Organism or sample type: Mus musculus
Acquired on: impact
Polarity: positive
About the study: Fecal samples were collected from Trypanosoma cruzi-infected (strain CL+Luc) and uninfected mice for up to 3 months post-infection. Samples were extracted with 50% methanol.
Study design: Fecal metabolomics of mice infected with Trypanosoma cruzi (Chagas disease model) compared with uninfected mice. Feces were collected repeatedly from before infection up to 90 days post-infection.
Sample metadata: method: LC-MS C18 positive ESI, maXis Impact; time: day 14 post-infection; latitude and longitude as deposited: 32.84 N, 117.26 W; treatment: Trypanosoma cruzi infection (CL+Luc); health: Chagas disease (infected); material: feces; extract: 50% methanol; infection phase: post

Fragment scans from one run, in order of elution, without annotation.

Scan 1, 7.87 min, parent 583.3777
strong (>30%): 583.377
weak (<5%): 563.337 555.383 554.873 554.372 505.299 447.262 429.289 390.215 389.253 389.216 339.295 332.177 331.174 313.199 223.115 175.137 173.123 157.130 157.110 117.096 117.058 81.037

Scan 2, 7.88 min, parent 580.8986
strong (>30%): 577.398 555.380 554.880 554.375 447.260 175.137 117.095
medium (5-30%): 579.342 564.348 563.338 505.304 390.256 389.249 389.222 339.292 331.178 313.207 233.178 157.123 145.091

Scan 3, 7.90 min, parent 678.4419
strong (>30%): 678.438
weak (<5%): 676.438 675.449 649.931 649.436 643.439 642.923 642.428 579.341 447.294 405.207 389.258 371.243 347.169 313.199 233.175 176.142 175.138 157.126 157.107 131.076 118.101 117.097 115.082 108.091 87.048

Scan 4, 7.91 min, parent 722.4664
strong (>30%): 722.464
medium (5-30%): 175.137 117.095
weak (<5%): 719.496 719.446 693.965 686.923 686.446 667.386 609.352 493.272 447.294 435.219 389.253 377.182 371.249 331.214 319.140 255.159 233.178 215.150 186.128 157.109 147.073 131.073 108.091 103.044 87.049

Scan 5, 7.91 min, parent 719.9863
strong (>30%): 716.978 716.483 233.177 175.137 117.096
medium (5-30%): 718.484 717.474 715.972 693.968 693.458 668.394 667.387 609.348 551.308 447.295 435.222 389.254 377.184 371.245 313.198 307.285 306.286 291.220 255.161 186.128 180.093 157.129 157.110 137.112 133.090 131.075 115.079 108.092 103.044 99.085

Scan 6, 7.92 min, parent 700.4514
strong (>30%): 700.451
medium (5-30%): 117.096
weak (<5%): 682.405 681.405 671.950 671.450 624.370 623.361 565.323 507.282 505.335 449.237 447.300 391.196 389.254 371.246 333.154 331.214 313.200 256.166 255.157 235.122 233.179 186.129 175.138 158.079 157.124 157.111 133.090 131.077 118.098 115.081 103.046 99.086 87.051

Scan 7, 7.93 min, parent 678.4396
strong (>30%): 678.439
medium (5-30%): 117.095
weak (<5%): 675.475 675.433 650.445 649.937 649.435 642.935 637.379 579.334 521.295 487.334 463.247 448.305 447.296 405.216 389.259 371.243 347.169 331.216 313.202 289.128 255.159 249.138 233.178 186.128 175.137 158.131 157.125 137.112 131.074 115.079 103.045 99.088 87.049

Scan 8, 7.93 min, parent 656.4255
strong (>30%): 656.426
weak (<5%): 654.737 651.398 628.425 627.915 627.421 621.421 620.409 596.385 593.350 536.319 535.309 478.278 477.263 419.223 389.253 371.244 361.188 331.212 313.201 255.160 233.179 175.139 157.128 157.108 131.074 117.096 115.083 108.092 103.045 99.086 87.051

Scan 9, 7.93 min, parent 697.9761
strong (>30%): 694.962 694.466 671.453 449.241 233.178 175.138 117.096
medium (5-30%): 695.461 693.967 682.411 681.401 671.955 623.365 565.318 507.280 447.292 391.201 389.254 371.239 334.160 333.152 255.162 253.135 235.121 186.129 158.079 157.126 157.107 133.092 131.075 115.080 108.093 103.045 99.087 87.050 81.037

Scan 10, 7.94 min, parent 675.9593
strong (>30%): 672.449 649.442 637.379 579.338 521.298 463.254 233.180 175.137 157.128 117.095 115.080 103.045 99.087 87.050
medium (5-30%): 673.458 672.951 649.936 487.331 447.289 405.212 389.256 347.167 313.198 289.127 215.150 191.096 186.127 176.144 163.104 157.108 108.091

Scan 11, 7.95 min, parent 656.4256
strong (>30%): 656.425
medium (5-30%): 117.096
weak (<5%): 653.398 652.396 651.394 628.433 627.920 627.424 594.356 593.347 535.309 477.271 447.294 419.228 389.255 371.244 362.191 361.187 331.215 313.198 303.143 291.219 233.178 186.124 175.138 147.067 131.076 108.091 103.044 99.085 87.050

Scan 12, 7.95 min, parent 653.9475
strong (>30%): 651.396 627.430 477.267 419.227 233.179 186.129 175.137 117.096 115.082 103.045
medium (5-30%): 652.394 650.941 650.438 627.924 621.418 620.406 593.350 535.309 447.284 429.280 389.253 371.246 361.190 313.203 291.219 255.160 215.151 205.111 172.096 157.126 157.109 137.112 131.074 108.091 99.086 87.048

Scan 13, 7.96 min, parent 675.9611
strong (>30%): 672.449 649.433 637.381 579.338 463.250 405.215 233.178 175.137 117.096 115.079 103.044 99.086 87.050
medium (5-30%): 673.435 672.965 671.950 649.941 522.299 521.290 505.347 487.336 447.296 390.256 313.200 289.130 250.141 209.105 176.140 165.086 163.101 157.126 157.106 147.070 133.091 108.091 81.037

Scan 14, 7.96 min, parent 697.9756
strong (>30%): 694.968 694.462 175.137 117.097
medium (5-30%): 696.425 695.475 694.304 693.962 681.401 672.453 671.951 671.452 664.941 623.359 507.286 487.332 450.239 449.237 447.287 390.250 389.255 371.236 331.213 315.148 313.199 291.220 233.180 215.155 158.078 157.110 131.076 115.081 103.044 99.087 89.064

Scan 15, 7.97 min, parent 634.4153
strong (>30%): 634.412
medium (5-30%): 117.096
weak (<5%): 632.461 631.445 631.397 608.365 607.374 606.425 605.915 605.408 598.400 549.324 505.330 491.285 473.274 433.239 375.200 371.248 331.216 313.200 255.162 233.179 186.127 175.137 161.087 157.130 115.080 108.090 103.043 99.087 87.050 59.057

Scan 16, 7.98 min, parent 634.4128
strong (>30%): 634.411
weak (<5%): 632.407 631.453 631.413 607.367 606.418 605.904 605.404 598.917 549.329 491.282 447.298 433.244 390.257 389.250 375.202 317.158 313.207 255.153 233.177 186.128 175.137 161.089 157.125 131.076 117.096 115.082 108.092 103.046 99.089 87.050

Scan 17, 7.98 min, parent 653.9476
strong (>30%): 651.391 650.432 627.428 593.353 535.312 477.267 419.225 389.257 361.186 233.177 175.138 117.096
medium (5-30%): 652.397 650.935 627.923 594.348 536.310 505.341 478.274 447.295 371.236 331.210 313.202 255.160 205.112 186.129 176.139 157.106 147.069 115.081 108.092 103.043 99.086 87.049

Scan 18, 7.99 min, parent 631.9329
strong (>30%): 607.374 605.911 605.409 491.284 433.246 389.253 375.201 233.178 175.138 161.086 117.096 103.045
medium (5-30%): 630.375 629.436 628.917 606.410 550.315 549.321 545.371 492.294 447.291 434.239 429.276 390.254 371.243 331.214 317.158 157.127 133.089 115.080 108.091 101.102 99.086 81.035

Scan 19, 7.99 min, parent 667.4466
strong (>30%): 665.496 665.413 664.908 664.414 634.913 634.411 463.250 405.213 175.136 131.073 117.096 103.044
medium (5-30%): 665.917 637.377 579.338 522.314 521.291 389.253 347.169 313.206 233.180 193.122 191.100 189.115 186.126 157.110 118.101 99.086 87.047

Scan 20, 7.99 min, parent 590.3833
strong (>30%): 590.385 554.371
medium (5-30%): 555.379 554.876 131.075
weak (<5%): 587.396 555.880 532.684 461.267 447.295 429.289 412.370 411.362 404.242 403.235 389.251 343.171 313.202 175.139 157.108 133.092 132.077 117.096 103.080 99.086

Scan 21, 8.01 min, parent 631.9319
strong (>30%): 628.418 607.368 605.410 549.320 491.281 433.243 389.250 375.200 313.200 233.181 175.136 161.085 157.109 117.096 115.080 87.050
medium (5-30%): 629.402 605.906 492.294 447.287 376.212 331.206 317.155 255.161 186.129 137.112 133.090 108.090 103.042 99.085

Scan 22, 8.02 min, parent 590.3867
strong (>30%): 590.384 554.874 554.371
medium (5-30%): 587.369 555.387 532.687 447.288 411.367 131.074 117.095
weak (<5%): 588.398 574.889 569.313 555.864 533.024 389.237 371.244 345.191 175.136 133.091 99.087 87.050

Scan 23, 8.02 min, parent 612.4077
strong (>30%): 592.374 583.901 583.390 552.361 552.034 175.137 175.098 131.074 117.095 115.080 87.050 59.057
medium (5-30%): 576.385 331.182 157.125 101.102 81.039

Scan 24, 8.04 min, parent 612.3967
strong (>30%): 612.397
weak (<5%): 610.387 593.384 584.390 583.904 583.395 576.378 552.369 552.028 505.299 487.323 447.258 429.288 389.220 313.197 233.178 175.138 133.091 131.078 117.097 115.082 108.089 99.085

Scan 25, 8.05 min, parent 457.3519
strong (>30%): 457.351 165.095
medium (5-30%): 135.120
weak (<5%): 162.028

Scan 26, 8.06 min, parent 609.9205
strong (>30%): 606.915 583.898 583.397 563.343 505.304 447.269 389.222 175.138 157.107 117.097
medium (5-30%): 607.374 607.052 606.720 606.408 584.398 564.345 548.363 313.198 271.208 255.159 233.180 233.142 186.122 184.079 176.141 131.073 117.059 87.050

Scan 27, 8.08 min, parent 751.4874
strong (>30%): 751.484
medium (5-30%): 175.137 117.096
weak (<5%): 749.497 749.438 748.457 725.427 723.475 668.392 667.383 610.357 609.348 551.301 493.260 447.299 435.226 389.254 377.179 331.210 319.138 313.201 291.221 233.180 186.128 177.117 176.141 157.127 157.108 147.067 133.092 131.076 115.080 108.091 103.043 99.085 87.051

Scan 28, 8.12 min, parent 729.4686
strong (>30%): 729.470
medium (5-30%): 175.137 117.095
weak (<5%): 727.491 700.976 700.468 682.413 681.402 623.367 566.327 565.321 507.278 505.324 449.234 447.297 429.285 391.197 389.254 371.242 333.155 331.210 313.203 291.220 255.160 233.177 186.128 158.078 157.126 157.107 131.073 108.089 103.043 99.085 87.047

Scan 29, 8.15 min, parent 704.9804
strong (>30%): 701.475 695.420 447.293 233.177 175.137 117.096
medium (5-30%): 703.434 701.975 696.422 678.951 678.466 638.393 637.372 579.330 521.294 505.335 463.251 405.210 389.250 371.238 347.164 313.199 255.160 234.183 215.160 191.093 186.127 157.126 157.113 115.080 108.089 103.044 99.087 87.050

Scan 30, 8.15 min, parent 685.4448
strong (>30%): 685.444
medium (5-30%): 175.138
weak (<5%): 656.942 656.446 652.397 651.393 594.358 593.352 535.310 487.323 477.268 447.297 419.229 390.259 389.252 361.184 331.212 313.199 303.148 291.222 255.159 233.180 215.148 205.110 186.128 157.126 157.109 147.070 137.112 117.095 115.080 103.044 99.086 87.049 81.036 59.057
